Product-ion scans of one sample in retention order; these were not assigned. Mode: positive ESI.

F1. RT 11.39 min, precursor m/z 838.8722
107.966[11] / 150.123[9] / 158.963[34] / 164.142[11] / 207.123[9] / 226.954[100] / 243.949[14] / 270.979[9] / 294.933[35] / 306.238[10] / 314.148[10] / 321.250[12] / 362.925[44] / 364.943[10] / 367.152[9] / 404.916[26] / 430.913[63] / 431.920[10] / 432.889[14] / 439.237[12] / 495.828[12] / 498.902[25] / 498.975[13] / 500.915[15] / 522.159[9] / 524.823[10] / 563.975[11] / 566.890[13] / 567.872[12] / 582.908[12] / 609.792[11] / 686.429[10] / 735.863[12] / 774.626[11] / 789.603[11] / 836.557[12]

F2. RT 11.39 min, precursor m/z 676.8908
200.953[56] / 201.951[10] / 202.993[11] / 215.030[12] / 226.950[57] / 227.954[10] / 243.949[13] / 255.131[12] / 265.958[15] / 265.984[21] / 268.937[10] / 269.943[10] / 270.981[11] / 287.936[11] / 294.941[13] / 320.879[13] / 333.954[10] / 336.929[100] / 337.932[31] / 338.936[17] / 339.043[10] / 404.912[61] / 406.913[11] / 406.950[11] / 407.283[10] / 412.844[10] / 430.918[10] / 472.905[43] / 474.947[10] / 498.902[14] / 540.878[14] / 548.798[11] / 583.882[19] / 608.902[12] / 615.856[10] / 673.599[13]

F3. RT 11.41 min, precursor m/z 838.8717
113.072[12] / 123.041[11] / 158.963[14] / 159.967[11] / 174.938[11] / 179.106[12] / 200.954[14] / 209.268[11] / 226.952[64] / 234.924[13] / 266.989[10] / 268.940[10] / 294.947[21] / 295.945[10] / 297.003[9] / 346.011[9] / 362.927[85] / 363.918[19] / 363.944[9] / 379.929[13] / 423.867[9] / 428.892[10] / 430.913[100] / 431.908[9] / 432.920[11] / 498.902[36] / 499.980[11] / 500.381[9] / 500.915[14] / 505.178[12] / 566.885[18] / 572.866[9] / 728.829[11] / 752.809[9] / 777.842[12] / 835.481[11]

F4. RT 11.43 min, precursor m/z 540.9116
129.988[11] / 136.008[10] / 158.964[11] / 200.951[100] / 201.953[16] / 216.925[11] / 223.100[5] / 226.948[7] / 236.059[8] / 240.927[9] / 243.945[4] / 250.999[14] / 268.962[8] / 270.973[6] / 273.946[6] / 277.137[8] / 281.147[7] / 282.300[10] / 294.944[8] / 310.921[6] / 321.145[11] / 335.143[3] / 337.142[11] / 371.165[10] / 391.264[9] / 403.303[7] / 423.185[7] / 473.202[6] / 516.850[10] / 539.239[11]

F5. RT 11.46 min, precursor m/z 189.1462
100.955[15] / 107.072[13] / 117.053[13] / 120.076[8] / 128.960[6] / 130.061[13] / 133.078[14] / 134.097[100] / 135.097[24] / 136.120[8] / 137.953[7] / 143.067[7] / 148.111[13] / 149.121[76] / 150.125[13] / 158.094[10] / 159.102[10] / 160.111[12] / 172.114[12] / 174.128[9] / 175.091[6] / 175.127[12]

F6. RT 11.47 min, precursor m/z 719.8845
158.962[30] / 174.941[19] / 175.947[15] / 200.952[26] / 226.949[100] / 238.911[13] / 242.926[18] / 243.943[22] / 245.986[17] / 252.973[17] / 265.975[15] / 294.944[12] / 308.889[19] / 310.922[27] / 311.290[12] / 311.927[33] / 323.153[12] / 336.916[14] / 338.932[18] / 350.188[18] / 362.933[11] / 378.908[31] / 379.910[15] / 391.166[13] / 391.193[14] / 398.883[18] / 401.279[12] / 437.207[13] / 444.234[15] / 446.902[13] / 493.246[14] / 588.841[12] / 598.807[14] / 683.552[12] / 717.172[12] / 717.652[15]

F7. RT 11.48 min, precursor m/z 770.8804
158.962[51] / 184.072[9] / 192.927[18] / 216.928[8] / 226.951[100] / 227.897[13] / 227.944[12] / 228.949[10] / 265.962[8] / 275.170[14] / 293.204[12] / 294.936[51] / 295.940[10] / 298.929[12] / 302.899[8] / 362.927[89] / 362.999[13] / 363.943[8] / 364.941[14] / 405.268[8] / 412.855[10] / 412.912[9] / 413.272[9] / 430.911[24] / 432.953[10] / 450.654[8] / 496.785[8] / 500.909[8] / 566.899[11] / 567.889[8] / 611.526[8] / 627.875[8] / 633.092[8] / 634.775[8] / 713.570[8] / 767.650[8]

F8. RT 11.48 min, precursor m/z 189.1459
93.069[8] / 115.055[8] / 119.071[13] / 123.078[10] / 127.049[8] / 133.093[14] / 134.097[100] / 135.100[14] / 135.841[11] / 136.008[8] / 136.106[11] / 136.882[5] / 144.076[9] / 145.078[12] / 148.117[10] / 149.118[67] / 150.122[24] / 155.061[8] / 158.093[11] / 159.092[24] / 160.114[38] / 162.123[7] / 171.100[13] / 172.117[11] / 174.118[6] / 175.113[10] / 175.129[9]

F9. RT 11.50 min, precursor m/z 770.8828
92.984[8] / 158.966[9] / 200.956[6] / 226.951[100] / 227.950[5] / 228.955[8] / 243.945[7] / 262.239[6] / 281.137[6] / 294.935[16] / 295.960[7] / 299.132[6] / 325.246[8] / 359.975[6] / 362.926[41] / 363.930[8] / 364.931[8] / 386.876[8] / 412.837[6] / 416.969[8] / 426.845[7] / 430.914[15] / 432.907[6] / 447.895[6] / 462.869[9] / 498.891[10] / 519.138[6] / 532.867[7] / 566.885[9] / 572.369[6] / 577.485[6] / 610.842[6] / 642.439[6] / 706.616[7] / 708.814[7] / 713.542[6]

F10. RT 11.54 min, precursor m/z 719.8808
129.988[11] / 158.962[40] / 159.966[10] / 174.951[9] / 200.952[43] / 226.951[100] / 243.941[22] / 265.952[16] / 294.939[9] / 310.919[11] / 311.005[10] / 312.974[10] / 315.002[10] / 321.031[12] / 323.926[13] / 334.200[9] / 334.924[9] / 336.930[33] / 352.885[9] / 362.927[14] / 379.918[9] / 381.185[9] / 393.290[11] / 402.823[12] / 408.881[8] / 412.434[8] / 430.926[11] / 437.873[12] / 446.899[22] / 453.218[10] / 472.890[9] / 528.864[12] / 531.370[12] / 532.880[9] / 615.627[8] / 672.932[13]

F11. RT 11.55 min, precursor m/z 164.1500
91.054[2] / 93.072[2] / 103.051[2] / 104.044[2] / 105.069[2] / 106.062[7] / 107.076[2] / 108.083[3] / 110.056[2] / 115.055[2] / 116.056[2] / 117.065[2] / 118.065[2] / 119.069[2] / 120.080[15] / 121.085[7] / 122.097[2] / 123.085[2] / 132.079[2] / 133.070[2] / 133.086[2] / 134.097[49] / 135.103[100] / 136.109[10] / 137.115[2] / 139.087[2] / 146.094[3] / 146.923[2] / 147.105[2] / 148.112[8] / 149.120[18] / 150.124[12] / 150.864[2] / 162.126[2]

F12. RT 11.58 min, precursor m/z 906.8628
158.963[24] / 187.033[15] / 226.950[41] / 336.927[15] / 362.922[73] / 364.935[13] / 370.867[13] / 379.905[18] / 411.142[11] / 420.897[13] / 425.198[15] / 430.913[100] / 431.914[15] / 432.965[12] / 433.930[17] / 439.864[12] / 441.207[15] / 468.810[11] / 488.867[23] / 496.811[16] / 497.885[16] / 498.900[73] / 503.433[14] / 514.880[12] / 566.888[54] / 572.860[14] / 573.861[12] / 634.875[38] / 637.842[14] / 659.715[12] / 702.870[14] / 728.785[14] / 770.847[15] / 792.657[12] / 803.864[12] / 828.579[15]

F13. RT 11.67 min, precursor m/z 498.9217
90.976[8] / 101.059[7] / 158.963[100] / 159.968[8] / 160.975[6] / 176.976[5] / 179.066[3] / 181.088[7] / 226.952[54] / 281.101[6] / 294.945[5] / 339.189[8] / 345.264[7] / 349.161[7] / 362.904[6] / 391.277[4] / 462.297[5] / 495.557[4] / 496.293[5] / 496.342[9] / 496.582[12] / 497.233[6]

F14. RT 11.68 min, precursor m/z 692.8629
132.992[16] / 135.003[27] / 140.962[19] / 158.965[13] / 200.951[50] / 216.920[31] / 217.935[15] / 218.914[13] / 226.951[100] / 227.945[15] / 227.969[18] / 243.940[13] / 284.920[18] / 287.946[11] / 295.711[10] / 336.928[24] / 341.270[18] / 352.902[41] / 354.941[15] / 355.864[15] / 362.931[11] / 370.185[19] / 379.913[13] / 383.186[15] / 404.908[23] / 420.028[11] / 420.872[16] / 420.917[12] / 421.910[14] / 462.904[11] / 476.881[16] / 568.003[16] / 621.469[11] / 624.897[13] / 630.581[12] / 631.866[14]

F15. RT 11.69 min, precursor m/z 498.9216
90.973[7] / 150.130[3] / 155.076[4] / 158.964[100] / 159.909[2] / 225.876[6] / 226.904[5] / 226.952[40] / 226.985[8] / 227.789[2] / 227.955[6] / 267.128[5] / 281.168[5] / 286.152[5] / 294.945[6] / 301.122[3] / 324.249[5] / 367.262[4] / 397.200[4] / 427.241[4] / 429.321[7] / 440.840[5] / 464.147[3] / 470.242[4] / 495.570[10] / 496.575[9] / 497.273[5] / 497.362[5] / 497.393[6]

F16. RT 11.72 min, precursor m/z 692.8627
90.976[15] / 159.969[12] / 200.952[28] / 216.922[59] / 218.918[22] / 226.950[100] / 228.961[16] / 230.938[18] / 243.942[42] / 244.916[14] / 265.958[13] / 276.925[14] / 283.957[18] / 284.915[19] / 285.924[21] / 294.945[24] / 311.293[19] / 331.184[15] / 336.937[14] / 338.939[13] / 342.863[13] / 351.067[17] / 352.900[24] / 353.181[14] / 354.894[14] / 378.896[14] / 413.267[13] / 420.876[40] / 436.912[16] / 456.843[13] / 479.853[16] / 487.372[14] / 504.876[14] / 540.885[20] / 632.605[14] / 672.565[16]

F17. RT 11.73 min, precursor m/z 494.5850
121.061[75] / 150.122[28] / 151.133[100] / 151.153[27] / 158.961[47] / 158.978[35] / 161.050[78] / 162.940[85] / 181.079[65] / 223.094[72] / 224.204[75] / 226.951[67] / 242.282[65] / 281.141[63] / 305.210[77] / 317.805[88] / 357.137[92] / 360.806[27] / 363.146[85] / 377.801[68] / 381.298[67] / 381.772[67] / 381.807[50] / 425.227[58] / 432.327[47] / 435.365[48] / 436.225[27] / 452.257[72] / 455.300[47] / 492.173[68] / 492.268[75] / 492.367[83] / 492.968[37]

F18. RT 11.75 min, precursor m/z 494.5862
135.005[46] / 139.080[93] / 158.963[72] / 226.122[67] / 226.949[61] / 229.951[90] / 235.088[74] / 240.110[51] / 270.313[72] / 357.146[74] / 365.160[82] / 380.356[54] / 381.284[95] / 394.283[100] / 426.201[72] / 433.281[66] / 433.343[87] / 490.449[74] / 492.289[54] / 492.422[33]

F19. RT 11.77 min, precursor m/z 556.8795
90.976[17] / 103.014[20] / 123.110[15] / 127.078[22] / 129.989[21] / 135.001[14] / 140.959[24] / 148.933[13] / 149.015[15] / 158.964[31] / 172.071[18] / 175.956[22] / 177.011[21] / 197.969[12] / 200.953[30] / 216.923[24] / 221.155[15] / 226.952[100] / 227.945[14] / 268.954[29] / 281.115[19] / 285.099[13] / 290.940[12] / 296.201[14] / 299.106[13] / 299.929[19] / 302.076[13] / 366.897[19] / 371.247[20] / 383.198[21] / 399.978[14] / 440.243[15] / 471.340[13] / 554.290[18] / 554.375[19] / 555.359[16]

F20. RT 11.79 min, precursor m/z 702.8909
91.985[5] / 127.997[4] / 156.069[5] / 158.964[15] / 211.091[4] / 226.952[100] / 227.956[5] / 228.962[6] / 237.116[4] / 257.077[4] / 294.938[14] / 301.205[4] / 303.076[4] / 315.896[5] / 338.229[4] / 338.962[4] / 359.855[4] / 362.339[4] / 362.927[26] / 363.921[5] / 386.336[5] / 403.252[4] / 430.905[12] / 447.904[4] / 450.883[5] / 472.891[4] / 478.356[4] / 498.912[3] / 502.885[5] / 513.004[4] / 542.869[5] / 569.892[5] / 603.561[4] / 641.306[4] / 665.417[4] / 667.580[3]

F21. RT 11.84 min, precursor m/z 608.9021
129.984[9] / 135.002[14] / 158.966[17] / 161.018[10] / 197.988[9] / 200.952[100] / 201.956[22] / 202.953[13] / 218.917[12] / 226.948[49] / 227.957[10] / 228.961[11] / 257.076[10] / 268.947[10] / 270.980[12] / 282.310[9] / 284.918[8] / 291.166[13] / 294.948[9] / 320.005[10] / 322.888[9] / 334.248[12] / 336.926[25] / 339.126[16] / 340.091[11] / 355.072[11] / 379.928[9] / 394.879[9] / 401.415[10] / 404.915[9] / 431.273[7] / 446.927[8] / 516.104[11] / 533.294[11] / 540.479[13] / 582.878[10]

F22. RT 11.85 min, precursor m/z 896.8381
150.128[38] / 158.959[19] / 226.949[100] / 227.954[21] / 242.924[21] / 270.978[20] / 294.944[32] / 352.893[35] / 362.932[35] / 393.298[22] / 421.889[16] / 422.879[22] / 430.913[53] / 441.082[16] / 447.898[16] / 488.873[30] / 489.874[28] / 498.885[23] / 498.934[16] / 537.928[18] / 556.843[21] / 621.413[17] / 623.916[16] / 624.822[21] / 625.855[21] / 626.824[16] / 628.004[18] / 670.900[16] / 682.845[23] / 691.929[16] / 693.829[20] / 702.860[16] / 719.851[17] / 761.854[19] / 771.862[17] / 818.755[20]

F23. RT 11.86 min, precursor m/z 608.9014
133.985[5] / 135.004[11] / 158.966[13] / 200.952[100] / 201.956[5] / 222.279[6] / 223.130[6] / 226.953[7] / 227.951[6] / 234.095[7] / 236.133[5] / 242.937[6] / 243.941[14] / 244.976[5] / 251.167[6] / 265.956[6] / 267.118[5] / 268.960[6] / 279.133[7] / 282.943[7] / 317.959[5] / 319.190[5] / 336.924[11] / 338.186[5] / 339.164[6] / 353.279[7] / 354.889[6] / 375.188[7] / 379.289[6] / 384.848[5] / 394.314[8] / 424.293[7] / 476.117[8] / 576.908[5] / 607.062[6] / 607.388[5]

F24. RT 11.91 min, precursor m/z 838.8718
150.126[7] / 158.964[6] / 173.078[6] / 174.080[6] / 226.953[100] / 228.961[7] / 265.967[6] / 278.225[6] / 291.078[6] / 294.939[23] / 295.935[6] / 298.970[5] / 336.927[5] / 362.929[66] / 363.921[10] / 364.936[6] / 397.913[5] / 403.187[5] / 420.888[5] / 422.891[7] / 430.916[48] / 430.971[7] / 431.927[6] / 498.902[23] / 499.906[5] / 503.987[5] / 547.171[6] / 566.899[7] / 572.241[7] / 626.878[7] / 628.803[7] / 634.902[6] / 664.868[5] / 702.856[7] / 728.834[5] / 836.660[6]

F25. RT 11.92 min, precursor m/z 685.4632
121.063[55] / 153.052[61] / 158.967[49] / 191.032[43] / 216.929[56] / 218.077[44] / 218.933[40] / 226.955[100] / 251.159[42] / 264.933[47] / 270.966[36] / 273.146[51] / 281.214[58] / 294.151[34] / 294.940[35] / 298.299[66] / 329.245[51] / 378.910[35] / 385.171[34] / 385.897[48] / 389.856[40] / 397.037[36] / 407.012[42] / 411.889[33] / 413.267[38] / 429.246[51] / 457.328[61] / 463.893[35] / 514.922[52] / 530.894[40] / 557.545[38] / 599.558[43] / 624.285[47] / 641.588[32] / 683.600[32] / 683.642[43]

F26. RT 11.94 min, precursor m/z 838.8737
158.964[9] / 173.078[47] / 226.952[74] / 227.007[9] / 227.957[11] / 237.105[10] / 242.932[10] / 243.938[12] / 268.971[9] / 271.248[10] / 280.156[13] / 294.939[28] / 295.942[9] / 321.137[10] / 362.930[75] / 410.859[10] / 420.887[14] / 426.290[9] / 430.916[100] / 432.008[10] / 476.919[9] / 490.871[9] / 495.915[9] / 498.899[43] / 499.913[10] / 507.141[9] / 522.139[9] / 553.890[12] / 566.884[20] / 590.813[8] / 685.456[9] / 702.874[8] / 707.951[9] / 711.843[10] / 716.864[10] / 769.531[8]

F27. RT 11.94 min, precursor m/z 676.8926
135.001[11] / 158.965[11] / 200.953[25] / 201.955[11] / 226.953[20] / 243.947[14] / 265.956[11] / 268.960[12] / 270.982[11] / 275.162[13] / 301.908[11] / 311.004[9] / 336.927[100] / 338.957[13] / 344.131[11] / 349.163[10] / 363.035[9] / 401.920[13] / 403.058[10] / 404.090[9] / 404.917[85] / 405.924[10] / 406.942[13] / 430.918[10] / 447.913[16] / 451.279[10] / 471.212[10] / 472.902[44] / 474.944[9] / 475.013[11] / 498.879[9] / 502.232[10] / 540.905[13] / 546.807[14] / 566.916[15] / 653.920[10]

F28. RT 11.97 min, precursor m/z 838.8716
140.023[12] / 158.964[25] / 172.959[11] / 173.076[79] / 174.082[15] / 175.126[18] / 178.159[13] / 226.949[78] / 242.921[11] / 294.939[34] / 352.912[10] / 362.926[69] / 363.226[10] / 363.940[11] / 394.887[10] / 403.016[12] / 430.912[100] / 431.916[12] / 434.698[11] / 482.959[13] / 498.912[46] / 515.906[11] / 531.862[13] / 566.879[13] / 566.922[11] / 568.896[14] / 617.629[13] / 620.432[11] / 652.782[11] / 685.437[17] / 689.879[13] / 692.799[11] / 770.858[10] / 777.818[13] / 823.129[10] / 836.746[15]

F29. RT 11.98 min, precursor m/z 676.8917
90.976[17] / 151.129[16] / 158.962[12] / 197.974[15] / 200.953[100] / 201.956[13] / 202.959[13] / 216.922[18] / 226.949[58] / 227.951[21] / 230.920[13] / 265.965[15] / 267.054[11] / 268.934[13] / 270.968[14] / 294.938[16] / 334.950[15] / 336.925[42] / 369.887[11] / 378.916[13] / 402.888[15] / 404.921[16] / 405.024[11] / 408.898[13] / 433.342[16] / 447.900[10] / 473.428[10] / 495.251[12] / 586.483[13] / 594.821[15] / 599.246[17] / 607.395[23] / 663.434[14] / 664.447[22] / 673.486[10] / 674.571[10]

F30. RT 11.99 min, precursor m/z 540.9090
129.988[9] / 135.004[14] / 177.976[7] / 191.072[11] / 197.983[11] / 200.950[100] / 201.956[11] / 202.758[5] / 226.948[19] / 243.939[10] / 252.879[14] / 253.141[13] / 261.029[10] / 265.968[13] / 268.937[13] / 269.953[9] / 271.119[9] / 296.183[8] / 312.165[14] / 330.193[4] / 367.224[10] / 410.788[9] / 455.271[14] / 499.388[8] / 539.369[10]

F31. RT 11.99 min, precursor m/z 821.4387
155.153[13] / 157.127[17] / 158.099[19] / 158.967[16] / 161.103[14] / 184.986[11] / 216.925[11] / 226.953[21] / 226.978[11] / 284.918[9] / 294.928[12] / 298.046[12] / 319.152[12] / 352.901[16] / 366.907[10] / 369.894[13] / 398.836[12] / 414.851[12] / 414.928[15] / 417.942[10] / 464.884[11] / 480.028[10] / 549.870[10] / 570.877[12] / 599.865[10] / 615.534[13] / 663.847[11] / 684.240[18] / 685.435[100] / 686.444[39] / 687.417[13] / 687.455[18] / 689.440[12] / 761.867[11] / 766.647[11] / 819.633[11]

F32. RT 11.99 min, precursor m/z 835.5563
158.960[14] / 171.062[12] / 173.078[100] / 174.085[9] / 175.086[7] / 175.121[12] / 200.957[7] / 226.951[57] / 255.954[7] / 270.974[10] / 294.941[15] / 317.930[10] / 362.924[43] / 363.086[7] / 363.939[8] / 411.252[9] / 425.268[9] / 429.329[7] / 430.911[33] / 431.902[8] / 438.186[9] / 458.918[8] / 479.850[9] / 488.877[7] / 498.899[20] / 545.943[7] / 553.320[8] / 564.825[7] / 566.878[25] / 573.871[7] / 582.864[7] / 634.868[8] / 694.245[8] / 694.764[8] / 698.820[11] / 702.845[9]

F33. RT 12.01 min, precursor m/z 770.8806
123.039[5] / 135.008[5] / 158.964[5] / 179.066[5] / 184.067[4] / 226.951[100] / 227.949[7] / 227.975[5] / 228.959[5] / 237.143[5] / 239.965[5] / 294.939[13] / 295.116[4] / 296.996[5] / 338.955[4] / 362.923[34] / 363.942[7] / 393.292[4] / 403.328[5] / 420.885[4] / 430.915[21] / 431.913[10] / 441.267[5] / 469.936[5] / 493.783[4] / 498.899[5] / 518.872[4] / 527.471[4] / 565.810[5] / 597.378[5] / 624.873[6] / 634.872[4] / 647.582[4] / 685.414[9] / 685.458[5] / 768.518[4]

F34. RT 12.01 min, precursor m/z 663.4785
107.964[11] / 135.029[21] / 149.022[12] / 158.959[14] / 190.926[11] / 200.954[13] / 226.951[13] / 255.926[13] / 265.962[20] / 294.943[13] / 309.170[16] / 324.146[18] / 326.903[13] / 336.932[15] / 354.897[16] / 356.165[14] / 362.920[18] / 381.047[13] / 404.910[17] / 417.450[16] / 420.901[11] / 428.349[13] / 437.233[13] / 476.308[15] / 495.259[50] / 514.899[12] / 551.323[100] / 552.335[37] / 553.340[13] / 558.858[13] / 607.382[57] / 608.396[25] / 609.374[12] / 610.411[16] / 630.367[12] / 638.855[13]

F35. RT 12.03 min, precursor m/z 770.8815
158.962[9] / 164.011[7] / 200.957[7] / 208.887[7] / 226.950[100] / 227.034[8] / 227.965[7] / 231.052[7] / 250.144[8] / 294.938[14] / 295.785[6] / 295.941[6] / 297.996[6] / 349.223[6] / 353.943[7] / 362.923[45] / 366.921[6] / 373.192[8] / 430.913[49] / 431.895[7] / 437.880[6] / 464.878[6] / 482.126[6] / 491.933[6] / 492.149[6] / 498.889[7] / 548.893[6] / 572.858[7] / 617.113[9] / 626.856[6] / 650.843[7] / 684.799[7] / 701.413[7] / 705.636[7] / 709.840[7] / 767.421[6]

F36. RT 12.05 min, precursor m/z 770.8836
158.962[24] / 216.927[10] / 226.950[100] / 227.953[6] / 228.955[5] / 242.926[5] / 243.948[5] / 245.074[10] / 294.936[31] / 295.952[6] / 334.982[5] / 336.926[6] / 352.892[5] / 359.129[7] / 361.929[7] / 362.926[43] / 363.930[8] / 396.921[6] / 397.230[6] / 413.266[7] / 419.304[5] / 420.869[6] / 430.911[22] / 431.921[6] / 488.870[7] / 493.161[6] / 495.816[6] / 506.852[6] / 511.907[7] / 573.535[5] / 590.821[8] / 613.534[5] / 634.899[7] / 702.373[5] / 702.874[5] / 768.116[6]

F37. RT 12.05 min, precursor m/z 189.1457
92.057[8] / 119.071[4] / 126.963[10] / 133.088[9] / 134.096[50] / 135.095[8] / 145.073[8] / 145.093[8] / 146.086[10] / 147.100[7] / 148.108[5] / 149.120[100] / 150.127[9] / 151.074[7] / 160.097[7] / 160.114[7] / 167.959[10] / 172.117[9] / 173.103[19] / 174.091[7] / 174.128[9] / 186.092[7] / 187.119[8]

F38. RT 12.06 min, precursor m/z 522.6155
158.971[75] / 162.097[66] / 162.937[69] / 226.948[100] / 232.917[43] / 248.059[48] / 248.887[51] / 252.969[34] / 270.313[49] / 277.177[60] / 279.115[52] / 279.145[54] / 282.229[55] / 317.180[51] / 329.089[48] / 385.182[54] / 402.715[53] / 448.273[74] / 519.282[43] / 519.350[29] / 520.598[88]

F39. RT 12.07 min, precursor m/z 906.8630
90.980[11] / 135.001[12] / 158.966[9] / 226.950[83] / 243.944[11] / 265.975[11] / 294.936[40] / 317.891[11] / 319.081[11] / 337.936[13] / 362.926[60] / 363.939[26] / 364.931[11] / 367.163[12] / 389.232[12] / 404.920[10] / 420.877[11] / 430.916[100] / 431.897[10] / 436.916[9] / 467.333[9] / 496.834[9] / 498.904[45] / 499.161[13] / 537.379[11] / 560.911[11] / 566.894[27] / 567.879[11] / 567.920[14] / 634.870[13] / 636.873[9] / 702.858[16] / 762.866[10] / 770.832[16] / 831.854[10] / 881.837[11]

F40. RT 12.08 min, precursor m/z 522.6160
123.116[51] / 158.967[68] / 184.889[61] / 192.966[30] / 204.960[55] / 226.951[37] / 229.100[77] / 249.938[43] / 250.120[60] / 267.054[39] / 272.322[52] / 292.159[54] / 298.912[39] / 316.172[67] / 323.257[52] / 337.925[55] / 352.053[35] / 366.896[61] / 386.191[40] / 405.140[57] / 407.242[100] / 436.480[48] / 447.218[43] / 482.172[36] / 485.415[45] / 517.353[44] / 520.583[76]

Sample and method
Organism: Acropora yongei
Mass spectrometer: maXis
Preparation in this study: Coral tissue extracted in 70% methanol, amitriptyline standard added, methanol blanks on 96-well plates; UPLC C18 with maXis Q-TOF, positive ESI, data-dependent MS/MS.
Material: coral tissue extract
Extract: 70% methanol
Method: C18 UPLC, positive ESI, maXis Q-TOF
Study: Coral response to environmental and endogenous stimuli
